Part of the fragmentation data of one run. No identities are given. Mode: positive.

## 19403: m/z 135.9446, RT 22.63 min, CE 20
43.9839 [1000]; 92.9990 [231]; 101.1283 [231]; 104.7207 [231]

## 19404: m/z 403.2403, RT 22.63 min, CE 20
403.2433 [1000]; 144.9769 [292]; 75.0247 [285]; 145.0130 [285]; 343.2408 [248]; 320.9320 [175];
324.3452 [66]; 373.7519 [66]

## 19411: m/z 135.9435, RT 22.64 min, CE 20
65.1331 [1000]; 40.6252 [450]; 44.5673 [450]; 47.1060 [450]

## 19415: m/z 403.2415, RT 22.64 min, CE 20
403.2415 [1000]; 233.8613 [930]; 152.0247 [895]; 61.0383 [790]; 292.8517 [684]; 43.0535 [631];
68.0595 [386]; 385.3376 [368]; 105.9402 [158]; 297.7351 [158]

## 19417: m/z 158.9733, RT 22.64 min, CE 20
56.9415 [1000]; 55.9342 [549]; 54.9457 [269]; 70.9571 [266]; 59.0483 [196]; 55.9439 [164];
66.9386 [143]; 114.9857 [101]; 57.9352 [52]

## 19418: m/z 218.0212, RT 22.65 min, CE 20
56.9410 [1000]; 55.9347 [905]; 72.9364 [863]; 43.0218 [758]; 114.9834 [684]; 118.9429 [589];
117.9307 [484]; 118.9804 [347]; 43.0535 [305]; 115.6793 [211]

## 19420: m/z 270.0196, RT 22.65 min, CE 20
41.0442 [1000]; 177.0032 [963]; 71.0858 [741]; 177.9110 [648]; 148.9115 [629]; 150.9089 [593];
45.0335 [574]; 221.9144 [556]; 55.9337 [537]; 69.0463 [333]

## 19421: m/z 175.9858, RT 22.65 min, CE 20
70.0653 [1000]; 55.9325 [549]; 148.7868 [177]; 149.4509 [177]; 164.1809 [177]

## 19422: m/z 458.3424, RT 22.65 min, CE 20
281.7986 [1000]; 175.9592 [758]; 244.8567 [693]; 392.9625 [613]; 441.3185 [613]; 255.8205 [532];
279.2139 [532]; 185.0385 [516]; 165.0882 [403]; 292.0067 [274]

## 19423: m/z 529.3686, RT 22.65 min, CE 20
45.0334 [1000]; 165.0896 [609]; 348.8188 [333]; 407.8565 [322]; 76.9495 [103]; 97.0559 [103];
162.9447 [103]; 196.2278 [103]; 208.9600 [103]; 244.7638 [103]

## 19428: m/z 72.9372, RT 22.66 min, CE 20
55.9338 [1000]; 72.9375 [306]; 66.5160 [56]; 68.1059 [56]; 70.3446 [56]

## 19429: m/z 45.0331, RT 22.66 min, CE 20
44.0117 [1000]

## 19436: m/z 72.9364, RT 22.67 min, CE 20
55.9339 [1000]; 72.9358 [226]

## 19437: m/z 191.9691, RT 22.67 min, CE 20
55.9341 [1000]; 100.9436 [560]; 61.8465 [120]; 73.8030 [120]; 131.5274 [120]

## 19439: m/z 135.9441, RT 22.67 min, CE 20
55.9344 [1000]; 72.9362 [768]; 83.9396 [768]

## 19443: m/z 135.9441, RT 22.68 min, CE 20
43.0185 [1000]; 46.1871 [170]; 59.7898 [170]

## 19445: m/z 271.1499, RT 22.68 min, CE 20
90.9018 [1000]; 254.2416 [911]; 247.9465 [642]; 86.0582 [448]; 83.0207 [373]; 212.9339 [328];
183.9076 [224]; 105.8658 [134]; 126.9303 [134]; 267.1916 [134]

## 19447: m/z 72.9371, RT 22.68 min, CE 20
55.9332 [1000]; 72.9374 [508]; 48.2204 [71]; 66.6532 [71]

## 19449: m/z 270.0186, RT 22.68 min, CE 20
150.9608 [1000]; 135.9883 [930]; 45.0326 [895]; 149.1345 [807]; 201.9155 [807]; 183.9104 [790];
211.9742 [772]; 127.0735 [702]; 186.9332 [702]; 238.8401 [702]

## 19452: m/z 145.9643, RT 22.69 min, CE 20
72.9612 [1000]; 66.3149 [450]; 139.7602 [450]

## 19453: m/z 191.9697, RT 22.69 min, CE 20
55.9336 [1000]; 60.0464 [771]; 41.0377 [587]; 56.9405 [321]; 174.8742 [83]; 184.0835 [83]

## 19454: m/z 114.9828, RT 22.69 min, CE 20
56.9434 [1000]; 43.1290 [125]; 59.2248 [125]; 73.6950 [125]

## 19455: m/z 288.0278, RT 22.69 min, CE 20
55.9345 [1000]; 59.0304 [955]; 58.0355 [682]; 151.9184 [439]; 184.9673 [348]; 43.0168 [333];
195.1505 [136]

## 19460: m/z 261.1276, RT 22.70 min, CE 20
261.1263 [1000]; 216.1916 [531]; 134.0684 [416]; 84.9594 [398]; 55.9336 [301]; 41.9196 [80];
49.0655 [80]

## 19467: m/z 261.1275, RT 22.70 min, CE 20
43.0282 [1000]; 135.9461 [857]; 137.9490 [694]; 214.8694 [531]; 85.9228 [184]; 157.1783 [184]

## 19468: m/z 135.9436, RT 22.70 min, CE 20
56.9631 [1000]; 43.7589 [106]; 48.2870 [106]; 52.5754 [106]; 70.5161 [106]; 94.0051 [106];
95.8827 [106]; 124.6177 [106]

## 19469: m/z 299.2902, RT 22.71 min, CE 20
45.0332 [1000]; 133.9085 [530]; 55.0532 [510]; 160.9121 [410]; 152.9781 [400]; 95.0886 [350];
115.9550 [220]; 43.0161 [180]; 201.0435 [90]; 215.1117 [90]

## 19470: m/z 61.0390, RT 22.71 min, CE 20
49.5622 [1000]

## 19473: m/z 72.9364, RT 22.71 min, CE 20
55.9339 [1000]; 45.0341 [213]; 61.0049 [125]; 60.7842 [91]

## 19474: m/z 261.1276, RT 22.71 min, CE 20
261.1270 [1000]; 116.9613 [560]; 55.9333 [440]; 73.9379 [428]; 213.0309 [345]; 135.9443 [298];
217.0144 [131]

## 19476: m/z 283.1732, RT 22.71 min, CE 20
57.0329 [1000]; 207.5375 [967]; 58.0727 [918]; 71.0848 [885]; 45.0335 [705]; 57.0699 [639];
133.0843 [639]; 44.0139 [590]; 86.0600 [590]; 265.2576 [574]

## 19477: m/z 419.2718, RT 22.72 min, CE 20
419.2745 [1000]; 284.2629 [375]; 290.8856 [365]; 311.9774 [354]; 333.1623 [292]; 202.8660 [281];
359.2171 [271]; 266.7165 [94]; 297.1008 [94]; 392.9281 [94]

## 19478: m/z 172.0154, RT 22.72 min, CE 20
43.0177 [1000]; 55.9344 [527]; 46.3154 [164]; 68.0877 [164]; 68.3227 [164]; 165.6665 [164];
166.6389 [164]

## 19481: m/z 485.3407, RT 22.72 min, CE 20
45.0336 [1000]; 41.0391 [766]; 133.0857 [629]; 247.2162 [519]; 57.0686 [494]; 108.0490 [469];
364.2454 [469]; 271.1548 [432]; 227.1233 [370]; 135.0788 [259]

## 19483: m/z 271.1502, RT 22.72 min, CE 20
231.0298 [1000]; 132.9204 [933]; 206.8750 [200]; 215.2039 [200]

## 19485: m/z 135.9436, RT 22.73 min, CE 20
45.0333 [1000]; 55.9346 [792]; 42.0459 [188]; 69.9760 [188]; 81.0280 [188]; 94.1027 [188]

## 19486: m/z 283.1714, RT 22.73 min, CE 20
45.0330 [1000]; 43.0537 [768]; 57.0696 [732]; 70.0772 [250]; 55.0541 [184]; 98.1035 [171];
107.0838 [167]; 181.0309 [88]; 47.2209 [70]; 186.9318 [53]

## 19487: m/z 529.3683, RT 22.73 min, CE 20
45.0328 [1000]; 133.0838 [436]; 247.2031 [418]; 247.8522 [336]; 354.8171 [146]; 317.2416 [136];
177.1096 [118]; 168.0215 [82]; 219.1322 [82]; 234.0832 [82]

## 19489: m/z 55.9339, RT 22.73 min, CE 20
55.9337 [1000]; 53.9393 [99]; 43.6508 [23]

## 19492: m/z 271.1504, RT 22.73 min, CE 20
229.0721 [1000]; 45.0342 [981]; 58.0636 [759]; 55.9133 [333]; 255.2957 [167]

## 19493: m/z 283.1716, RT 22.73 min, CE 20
45.0328 [1000]; 55.0530 [163]; 58.0648 [163]; 57.0733 [107]; 57.7214 [70]; 102.1838 [68];
41.0382 [54]; 128.1043 [48]

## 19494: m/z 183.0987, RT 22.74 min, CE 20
56.9408 [1000]; 97.0900 [360]; 134.9380 [360]; 139.8903 [360]

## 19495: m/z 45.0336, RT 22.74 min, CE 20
40.7054 [1000]

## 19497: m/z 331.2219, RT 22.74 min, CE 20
331.2234 [1000]; 57.0703 [592]; 244.9728 [533]; 55.9335 [517]; 72.9419 [450]; 210.9664 [392];
201.9919 [383]; 132.9005 [375]; 149.9030 [350]; 55.9403 [333]

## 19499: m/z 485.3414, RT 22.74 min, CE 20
45.0333 [1000]; 129.0678 [354]; 45.0395 [318]; 134.0812 [250]; 253.1434 [214]; 163.1094 [182];
348.8130 [177]; 165.0908 [156]; 315.1767 [156]; 271.1478 [151]

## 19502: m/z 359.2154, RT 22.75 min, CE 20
114.9576 [1000]; 239.0053 [977]; 243.9657 [932]; 322.9506 [409]; 222.1157 [204]

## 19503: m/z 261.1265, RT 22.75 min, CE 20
261.1263 [1000]; 167.9729 [791]; 108.0505 [507]; 197.8891 [328]; 74.0949 [134]

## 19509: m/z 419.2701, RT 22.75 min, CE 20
419.2728 [1000]; 326.9285 [584]; 232.9237 [386]; 181.0130 [366]; 320.8419 [307]; 377.1144 [267];
235.9083 [119]; 132.0326 [89]; 232.9496 [89]; 235.2726 [89]

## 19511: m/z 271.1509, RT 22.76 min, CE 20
132.9010 [1000]; 210.9660 [885]; 145.9627 [769]; 254.2572 [596]; 149.9238 [558]; 206.1254 [385];
172.9301 [173]; 186.8790 [173]

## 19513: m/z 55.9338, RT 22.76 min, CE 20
55.9337 [1000]; 40.3472 [31]

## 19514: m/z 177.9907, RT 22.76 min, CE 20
55.9336 [1000]; 42.5939 [73]; 77.8885 [73]; 88.5164 [73]; 139.6561 [73]; 166.0349 [73]

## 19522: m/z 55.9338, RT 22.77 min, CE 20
55.9337 [1000]; 40.3911 [33]

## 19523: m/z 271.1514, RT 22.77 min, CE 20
87.0423 [1000]; 45.0333 [726]; 254.2491 [581]; 184.9392 [516]; 43.0531 [274]; 62.9690 [145];
81.0478 [145]; 144.0872 [145]; 167.0957 [145]

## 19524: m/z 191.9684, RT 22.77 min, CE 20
143.9510 [1000]; 55.9346 [541]; 42.5939 [243]; 50.1215 [243]; 66.2304 [243]; 128.2103 [243];
132.1626 [243]; 135.3509 [243]

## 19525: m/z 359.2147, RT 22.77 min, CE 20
202.9620 [1000]; 58.0718 [640]; 274.8636 [640]; 255.9799 [520]; 217.1912 [387]; 227.8685 [387];
41.0395 [307]; 132.9905 [213]; 230.0918 [173]; 94.0905 [120]

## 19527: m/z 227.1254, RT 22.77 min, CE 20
44.9514 [1000]; 45.0324 [578]; 45.5845 [127]; 47.3220 [127]; 49.6486 [127]; 60.0088 [127];
66.1102 [127]

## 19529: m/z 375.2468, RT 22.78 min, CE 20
375.2449 [1000]; 57.0689 [224]; 224.8977 [141]; 339.8185 [117]; 279.9602 [107]; 74.1084 [44];
104.0286 [44]; 165.0823 [44]; 250.8751 [44]; 305.0284 [44]

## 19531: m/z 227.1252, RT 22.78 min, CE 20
44.0503 [1000]; 159.0811 [612]; 97.9685 [184]; 141.0415 [184]; 202.9154 [184]

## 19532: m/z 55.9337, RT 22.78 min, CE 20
55.9340 [1000]; 48.1909 [30]; 51.3462 [30]

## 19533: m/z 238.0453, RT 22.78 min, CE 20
72.9366 [1000]; 45.0321 [921]; 188.1035 [842]; 106.9913 [803]; 43.0167 [763]; 107.9476 [631];
105.0734 [540]; 146.9712 [513]; 177.9869 [447]; 55.9323 [408]

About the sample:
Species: Homo sapiens
MS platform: Bruker TIMS tof MS
Extract: FASP residue (concentrate)
Material: urine
Run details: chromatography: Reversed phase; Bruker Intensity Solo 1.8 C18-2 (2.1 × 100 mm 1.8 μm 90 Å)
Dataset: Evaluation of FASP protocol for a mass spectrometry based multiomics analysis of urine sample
